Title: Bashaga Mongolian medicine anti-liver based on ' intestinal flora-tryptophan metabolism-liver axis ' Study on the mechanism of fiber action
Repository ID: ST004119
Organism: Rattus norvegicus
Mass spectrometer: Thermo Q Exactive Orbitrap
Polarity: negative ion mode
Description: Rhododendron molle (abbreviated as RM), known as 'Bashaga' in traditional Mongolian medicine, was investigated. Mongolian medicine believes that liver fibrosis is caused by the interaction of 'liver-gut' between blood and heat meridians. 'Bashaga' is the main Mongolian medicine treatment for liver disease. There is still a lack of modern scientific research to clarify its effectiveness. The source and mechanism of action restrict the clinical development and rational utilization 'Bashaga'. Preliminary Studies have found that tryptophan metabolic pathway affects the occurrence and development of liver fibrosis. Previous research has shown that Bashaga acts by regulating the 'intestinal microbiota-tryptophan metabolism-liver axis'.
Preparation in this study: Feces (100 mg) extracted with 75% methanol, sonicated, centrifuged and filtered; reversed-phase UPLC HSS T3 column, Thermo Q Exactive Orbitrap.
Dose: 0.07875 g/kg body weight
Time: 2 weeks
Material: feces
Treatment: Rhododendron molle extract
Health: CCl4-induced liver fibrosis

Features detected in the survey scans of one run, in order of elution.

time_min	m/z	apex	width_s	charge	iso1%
11.47	356.9564	2.7e4	11	-	-
11.50	201.8583	4.3e5	28	-	-
11.50	198.8636	1.8e5	28	-	-
11.50	153.8676	1.5e5	15	-	-
11.50	115.8865	1.1e5	17	-	-
11.50	218.8244	1.0e5	13	-	-
11.50	202.8568	1.0e5	39	-	-
11.50	371.8609	8.4e4	24	-	-
11.50	456.8387	6.9e4	13	-	-
11.50	397.8134	5.5e4	13	-	-
11.50	244.8484	5.3e4	22	-	-
11.50	255.7907	5.2e4	17	-	-
11.50	363.9875	5.1e4	36	-	-
11.50	550.2821	5.1e4	24	-	-
11.54	530.3096	4.5e5	6	-	-
11.54	513.3195	2.6e5	6	-	-
11.54	490.1516	2.1e5	11	-	-
11.54	253.7937	1.2e5	9	-	-
11.54	155.8647	1.1e5	13	-	-
11.54	118.8984	1.1e5	32	-	-
11.54	332.9322	9.3e4	28	-	-
11.54	383.1896	8.5e4	11	-	-
11.54	495.2784	7.4e4	24	-	-
11.54	197.8073	6.0e4	23	-	-
11.54	200.9540	5.9e4	21	-	-
11.54	435.9058	3.1e4	24	-	-
11.54	219.8717	3.0e4	26	-	-
11.57	299.2590	5.1e5	15	1	17
11.57	528.2419	3.2e5	8	-	-
11.57	467.2837	2.4e5	8	-	-
11.57	138.8889	2.4e5	34	-	-
11.57	236.8167	2.2e5	34	-	-
11.57	119.9457	2.2e5	53	-	-
11.57	150.8885	1.9e5	32	-	-
11.57	516.1671	1.6e5	8	-	-
11.57	235.8196	1.5e5	15	-	-
11.57	598.5158	1.1e5	23	-	-
11.57	631.5255	9.9e4	13	-	-
11.57	435.3477	9.3e4	11	-	-
11.57	186.9105	8.9e4	26	-	-
